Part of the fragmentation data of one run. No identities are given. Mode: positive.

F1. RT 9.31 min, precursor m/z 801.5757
772.9845; 0.346
751.3639; 0.404
749.3558; 0.375
739.5559; 0.327
677.3394; 0.336
650.6499; 1.000
577.4016; 0.423
545.3575; 0.548
544.8410; 0.414
544.3866; 0.346
543.8852; 0.375
543.3662; 0.654
541.8726; 0.471
537.4158; 0.461
509.1709; 0.365
470.7036; 0.423
437.1386; 0.346
422.1843; 0.327
415.9994; 0.442
403.1474; 0.423
376.1915; 0.433
375.1924; 0.385
288.1404; 0.375
282.8875; 0.385
233.0068; 0.346
226.9553; 0.346
180.9487; 0.471
174.9435; 0.327

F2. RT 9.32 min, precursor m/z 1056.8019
541.4025; 0.032
540.3990; 0.106
539.3960; 0.505
538.3995; 1.000
537.3954; 0.893

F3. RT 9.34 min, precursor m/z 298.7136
284.1206; 0.348
236.0975; 0.183
234.9932; 0.669
217.8495; 0.270
216.9802; 0.348
204.2218; 0.130
203.0006; 0.374
202.8779; 0.348
202.0065; 0.339
199.0135; 0.130
182.9999; 0.252
181.0451; 0.356
180.9996; 0.287
180.9781; 0.244
167.0117; 0.070
165.0038; 0.270
147.1411; 0.104
144.9641; 1.000
140.9224; 0.261
133.0857; 0.278
126.9541; 0.235
121.9563; 0.374
118.9724; 0.461
115.9697; 0.278
110.9773; 0.304

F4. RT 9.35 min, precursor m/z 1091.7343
1079.2175; 0.221
1057.4709; 0.271
1045.7375; 0.229
1033.8199; 0.295
1031.5942; 0.229
793.9748; 0.303
782.9766; 0.303
706.4798; 0.287
595.3922; 0.262
580.3607; 0.303
580.3273; 0.246
579.3878; 0.287
579.3368; 0.992
578.7509; 0.246
578.3481; 0.303
577.3367; 1.000
553.3576; 0.221
538.3830; 0.344
537.3882; 0.229
533.8596; 0.238
507.3282; 0.188
501.1295; 0.369
410.1461; 0.262
409.1713; 0.443
409.1444; 0.353
382.1636; 0.279
360.9959; 0.205
240.9607; 0.287

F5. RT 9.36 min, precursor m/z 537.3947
537.3951; 1.000
529.0961; 0.042
480.6996; 0.043
435.5081; 0.047
434.7608; 0.045
411.8603; 0.046
403.1821; 0.059
395.4546; 0.060
385.1734; 0.081
375.7162; 0.045
369.2019; 0.048
341.9453; 0.055
338.8718; 0.049
332.8317; 0.053
331.1672; 0.052
322.9035; 0.047
318.7718; 0.052
317.3555; 0.051
253.0092; 0.046
234.9980; 0.067
218.9786; 0.057
216.9834; 0.146
216.9541; 0.049
211.2000; 0.060
162.9367; 0.048
126.9516; 0.045
114.9686; 0.073
107.9700; 0.050

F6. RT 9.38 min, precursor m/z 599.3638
599.3696; 1.000
542.9470; 0.264
531.2820; 0.292
457.9315; 0.257
451.2693; 0.375
416.8881; 0.271
405.1947; 0.278
403.1880; 0.479
403.1421; 0.285
388.1783; 0.264
386.1700; 0.257
385.1744; 0.743
384.2396; 0.278
376.7662; 0.278
372.0487; 0.257
325.8249; 0.333
299.8615; 0.278
273.9604; 0.292
242.8760; 0.264
234.9947; 0.528
232.9000; 0.312
218.9698; 0.312
216.9831; 0.736
198.9654; 0.257
162.9732; 0.507
158.9750; 0.403
144.9689; 0.306
110.9728; 0.250

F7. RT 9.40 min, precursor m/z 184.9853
180.8174; 0.055
166.8675; 0.264
156.0640; 0.549
155.0621; 0.352
143.9595; 0.308
141.9582; 0.374
140.0039; 0.055
134.9565; 0.626
130.1311; 0.220
130.0493; 0.275
127.9741; 0.472
126.9660; 1.000
118.9593; 0.275
116.9756; 0.461
116.9447; 0.428
116.0447; 0.583
114.9538; 0.330
101.9472; 0.517
100.9551; 0.505
100.9331; 0.517
99.9716; 0.670
98.9600; 0.846
97.9975; 0.539

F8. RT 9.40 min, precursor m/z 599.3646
599.3679; 0.621
533.2385; 0.451
515.7363; 0.333
477.7329; 0.235
429.7543; 0.274
420.4272; 0.301
404.1901; 0.274
403.1876; 0.418
399.2834; 0.281
386.1822; 0.353
385.1682; 1.000
380.7950; 0.320
367.8648; 0.373
314.1516; 0.229
305.0955; 0.307
290.1165; 0.281
253.0140; 0.301
250.9793; 0.314
236.0086; 0.346
234.9975; 0.314
220.9417; 0.379
217.9845; 0.235
216.9850; 0.824
214.9181; 0.268
203.0061; 0.327
188.9190; 0.294
144.9612; 0.732
110.9750; 0.261

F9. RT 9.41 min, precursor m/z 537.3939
537.3943; 1.000
491.4946; 0.096
460.8200; 0.110
445.9962; 0.098
425.8602; 0.098
423.8050; 0.096
412.3174; 0.103
392.2242; 0.098
377.8453; 0.144
369.7991; 0.151
350.3660; 0.094
347.2437; 0.169
342.8185; 0.112
336.8784; 0.133
327.3575; 0.112
309.8208; 0.098
281.0158; 0.098
280.8523; 0.119
237.9174; 0.124
234.9998; 0.110
227.9096; 0.117
198.9769; 0.126
185.8758; 0.092
180.9754; 0.101
168.1169; 0.117
162.9801; 0.094
154.0947; 0.096
140.9216; 0.094

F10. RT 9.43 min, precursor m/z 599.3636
568.2080; 0.293
543.1981; 0.293
541.9186; 0.414
503.1229; 0.481
494.0836; 0.346
455.9835; 0.263
428.3693; 0.496
404.1658; 0.346
403.1730; 0.504
387.1873; 0.316
386.1893; 0.263
385.1736; 0.827
368.7091; 0.301
366.8198; 0.278
359.1653; 0.436
332.7123; 0.384
268.8328; 0.308
252.9951; 0.301
224.0173; 0.353
216.9850; 1.000
199.0892; 0.331
198.9733; 0.331
180.9834; 0.286
176.9391; 0.278
144.9607; 0.368
144.0002; 0.346
132.9754; 0.353
126.9361; 0.293

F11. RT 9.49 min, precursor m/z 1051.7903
983.5582; 0.147
922.0344; 0.080
881.1373; 0.319
826.5931; 0.258
683.8264; 0.153
674.7850; 0.141
589.8922; 0.184
540.0526; 0.074
539.9509; 0.068
539.3901; 0.632
539.0355; 0.068
538.6198; 0.160
538.4082; 0.859
538.3595; 0.276
538.1395; 0.086
537.9964; 0.074
537.8394; 0.068
537.3931; 1.000
536.8152; 0.080
534.5949; 0.104
529.9527; 0.123
525.4493; 0.110
514.3088; 0.264
489.4181; 0.184
406.8271; 0.178
347.0950; 0.282
132.9065; 0.251
129.0503; 0.227

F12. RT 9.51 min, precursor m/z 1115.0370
1022.4727; 0.063
1001.4597; 0.044
999.4578; 0.049
906.1074; 0.063
899.5055; 0.080
839.5472; 0.081
835.5383; 0.097
824.6207; 0.071
628.3987; 0.083
226.9491; 0.070
197.0360; 0.130
196.8685; 0.039
196.0313; 0.324
195.0384; 0.054
194.1274; 0.076
194.0355; 1.000
192.0192; 0.071
188.8889; 0.105
181.8788; 0.102
174.9722; 0.073
174.0074; 0.064
170.0163; 0.051
153.9884; 0.076
148.9743; 0.051
145.0985; 0.064

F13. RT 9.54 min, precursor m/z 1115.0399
998.9730; 0.085
952.6096; 0.225
936.8394; 0.158
932.4463; 0.095
889.8613; 0.102
799.5300; 0.049
770.0315; 0.092
704.9722; 0.106
473.1285; 0.144
198.0738; 0.085
196.1146; 0.092
196.0328; 0.363
195.0396; 0.180
194.0352; 1.000
193.9665; 0.070
193.0154; 0.137
178.0182; 0.120
176.0242; 0.123
173.9890; 0.120
153.2015; 0.141
139.0564; 0.130
138.8781; 0.148
118.9658; 0.120

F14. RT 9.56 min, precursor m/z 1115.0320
1024.2103; 0.052
962.3644; 0.038
953.4142; 0.097
933.1999; 0.124
873.4739; 0.090
853.4091; 0.100
734.6053; 0.076
732.5623; 0.097
651.6088; 0.086
556.0146; 0.086
399.4613; 0.072
221.9901; 0.093
211.0497; 0.141
202.9918; 0.128
197.1142; 0.069
196.0326; 0.579
195.0363; 0.155
194.1578; 0.041
194.0359; 1.000
193.0114; 0.097
192.0130; 0.117
180.0287; 0.103
179.0287; 0.131
176.0215; 0.124
153.1104; 0.100
150.9753; 0.086
108.9983; 0.124

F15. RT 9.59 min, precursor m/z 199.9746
176.9736; 0.455
174.9250; 0.252
158.9626; 1.000
156.9815; 0.081
153.9836; 0.404
153.9663; 0.646
144.0815; 0.424
141.9799; 0.364
141.9346; 0.455
139.9469; 0.414
137.9627; 0.434
134.9797; 0.252
133.9135; 0.455
132.0819; 0.535
131.9836; 0.525
128.9487; 0.768
117.9521; 0.374
116.9362; 0.354
115.9804; 0.414
114.9581; 0.475
114.9411; 0.344
113.9586; 0.283
113.9340; 0.424
112.9567; 0.394
111.0568; 0.535
106.8872; 0.283
100.9452; 0.475
99.0010; 0.384

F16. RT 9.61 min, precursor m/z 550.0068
530.5269; 0.197
523.8687; 0.154
515.2809; 0.211
507.8759; 0.149
497.2260; 0.175
477.7513; 0.154
470.8509; 0.136
457.6518; 0.184
455.4574; 0.132
452.7304; 0.145
450.7507; 0.211
437.1765; 0.145
435.2643; 0.224
400.3986; 0.145
374.2874; 0.272
358.0679; 0.250
353.3271; 0.254
349.8415; 0.167
341.2253; 0.132
257.8878; 0.140
254.9684; 0.154
245.9322; 0.127
202.8506; 0.136
155.9858; 0.140
134.9706; 0.180
133.9718; 0.167
117.9612; 0.202
115.9618; 1.000

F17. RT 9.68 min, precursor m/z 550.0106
502.7029; 0.422
480.7914; 0.353
480.0410; 0.274
457.1952; 0.343
456.6718; 0.461
448.8965; 0.333
444.7315; 0.294
443.9512; 0.333
428.7686; 0.431
427.9447; 0.431
410.4440; 0.569
395.7912; 0.353
359.8090; 0.373
357.9916; 0.314
351.9774; 0.412
337.7553; 0.274
294.9125; 0.510
293.9153; 0.490
282.1310; 0.265
277.7985; 0.304
251.2441; 0.353
228.8508; 0.274
224.9117; 0.402
215.9732; 0.392
185.9787; 0.441
184.9433; 0.363
156.9489; 0.323
115.9594; 1.000

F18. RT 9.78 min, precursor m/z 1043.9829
1033.7491; 0.174
965.8814; 0.163
943.9930; 0.337
937.5467; 0.250
867.5613; 0.380
860.1733; 0.207
791.5536; 0.391
718.6562; 0.380
641.6998; 0.337
148.9865; 0.511
138.9955; 0.467
124.9927; 1.000
124.0001; 0.207
122.9959; 0.413
122.9782; 0.391

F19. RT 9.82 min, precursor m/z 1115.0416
1034.9016; 0.097
986.8640; 0.068
954.5095; 0.077
943.7732; 0.091
921.9689; 0.097
914.5569; 0.134
888.5980; 0.080
821.4694; 0.054
666.1282; 0.142
654.8804; 0.060
530.2695; 0.099
487.6986; 0.102
312.1906; 0.097
204.0312; 0.097
202.0149; 0.105
197.0445; 0.111
196.1460; 0.105
196.0370; 0.261
195.8060; 0.080
195.0302; 0.060
194.0352; 1.000
192.0204; 0.077
191.9926; 0.062
187.1261; 0.085
179.8073; 0.102
176.0164; 0.099
150.9926; 0.102
105.9243; 0.128

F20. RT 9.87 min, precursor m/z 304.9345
284.7752; 0.147
268.8852; 0.274
263.9079; 1.000
253.8792; 0.526
250.9102; 0.316
245.8896; 0.400
243.9074; 0.326
237.8869; 0.495
227.8860; 0.368
212.8436; 0.432
194.8604; 0.432
190.8747; 0.379
184.9355; 0.421
184.8841; 0.316
137.9651; 0.505

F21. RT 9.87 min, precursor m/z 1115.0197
1060.8782; 0.107
912.5059; 0.167
901.3398; 0.143
895.5234; 0.137
875.7589; 0.190
866.6770; 0.131
847.5597; 0.185
818.7623; 0.298
811.5854; 0.131
717.2009; 0.333
640.9543; 0.173
612.0135; 0.131
611.8018; 0.202
607.7030; 0.208
602.0446; 0.149
579.8048; 0.244
330.2340; 0.167
223.9877; 0.125
218.9996; 0.327
211.9908; 0.214
204.0313; 0.208
197.0977; 0.303
196.0379; 1.000
195.0318; 0.702
194.0721; 0.077
194.0353; 0.940
176.0218; 0.232
165.8999; 0.244

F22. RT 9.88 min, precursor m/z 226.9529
197.9956; 0.308
184.9653; 0.461
167.9286; 0.527
163.9140; 0.472
160.9033; 0.374
156.9759; 0.483
155.0648; 0.747
145.0699; 0.439
139.9687; 0.517
134.0990; 0.055
129.9111; 0.396
125.9760; 0.483
124.1154; 0.121
118.9421; 0.461
115.9676; 0.406
115.9376; 0.461
105.9489; 0.461
102.9514; 0.165
100.9332; 1.000

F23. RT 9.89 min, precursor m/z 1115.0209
1057.5549; 0.124
1048.5841; 0.141
894.6299; 0.124
859.5900; 0.315
852.0616; 0.141
828.9647; 0.107
828.6840; 0.146
816.7075; 0.146
772.7685; 0.135
766.8489; 0.208
765.6534; 0.185
760.9410; 0.169
756.5115; 0.169
749.6516; 0.242
746.5488; 0.101
648.9552; 0.191
593.0052; 0.129
202.0064; 0.225
196.0316; 0.511
196.0010; 0.135
195.0389; 0.202
194.9964; 0.169
194.0366; 1.000
192.0286; 0.225
190.0040; 0.202
178.0343; 0.208
175.1251; 0.259
99.0465; 0.303

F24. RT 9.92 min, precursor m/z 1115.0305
1052.7443; 0.064
1022.4980; 0.089
905.5981; 0.110
847.3096; 0.119
837.7373; 0.169
835.4519; 0.161
832.5551; 0.123
819.6558; 0.089
789.5276; 0.123
738.8463; 0.127
594.9886; 0.119
197.0388; 0.174
196.0342; 0.415
194.0352; 1.000
192.0201; 0.119
191.8629; 0.140
160.9865; 0.153
151.0145; 0.186
150.9897; 0.182

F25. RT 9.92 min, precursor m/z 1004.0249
962.0437; 0.288
945.0260; 0.119
944.9590; 0.200
943.9998; 0.775
943.9611; 0.375
940.8522; 0.175
856.6393; 0.075
850.7485; 0.275
846.9621; 0.150
842.5715; 0.238
837.5645; 0.181
812.6282; 0.125
806.9589; 0.200
799.5358; 0.062
777.6554; 0.356
772.7236; 0.213
771.5789; 0.206
739.4847; 0.169
710.4417; 0.325
706.8972; 0.256
651.6294; 0.088
607.7858; 0.194
558.3168; 1.000
386.9012; 0.281
259.0872; 0.031
133.9894; 0.225

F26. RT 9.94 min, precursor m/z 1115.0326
988.4080; 0.069
985.0383; 0.076
964.0941; 0.128
922.0346; 0.115
921.9258; 0.128
919.4982; 0.089
890.8709; 0.092
877.5787; 0.148
856.9479; 0.115
834.0316; 0.145
799.6595; 0.141
794.5069; 0.115
727.6258; 0.115
556.8035; 0.115
432.7755; 0.086
223.9874; 0.128
196.0928; 0.132
196.0342; 0.372
195.0018; 0.148
194.0636; 0.197
194.0356; 1.000
193.0944; 0.125
192.0256; 0.112
176.0260; 0.128
173.0766; 0.118
162.9850; 0.109
155.9929; 0.095
154.1465; 0.105

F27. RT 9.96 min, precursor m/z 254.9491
252.9507; 0.199
235.9566; 0.211
234.9366; 0.193
219.9400; 0.345
213.9071; 0.234
211.9239; 0.175
201.9335; 0.263
198.9151; 0.322
195.1151; 0.111
186.9357; 0.246
185.9300; 0.187
177.9120; 0.199
175.9741; 0.310
174.9012; 0.216
168.9297; 1.000
167.9130; 0.327
165.9065; 0.398
165.0139; 0.152
163.0511; 0.281
153.9291; 0.298
150.9558; 0.228
144.0861; 0.158
140.0039; 0.199
115.9589; 0.175
109.1002; 0.216
97.9916; 0.152

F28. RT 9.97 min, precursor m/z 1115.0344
1073.9664; 0.150
1066.5178; 0.064
1012.9377; 0.128
973.9140; 0.132
956.8766; 0.098
921.9985; 0.111
870.8176; 0.094
741.5537; 0.192
741.1635; 0.111
723.2999; 0.226
687.5687; 0.222
644.7382; 0.098
196.0650; 0.214
196.0334; 0.432
195.0321; 0.209
194.0370; 1.000
193.9749; 0.188
192.9368; 0.154
176.0265; 0.111
165.0062; 0.098
150.9876; 0.175

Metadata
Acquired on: maXis
Run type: standard
Material: natural product library compound MLS002695239
Method: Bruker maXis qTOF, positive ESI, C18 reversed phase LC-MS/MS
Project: NIH Natural Products Library
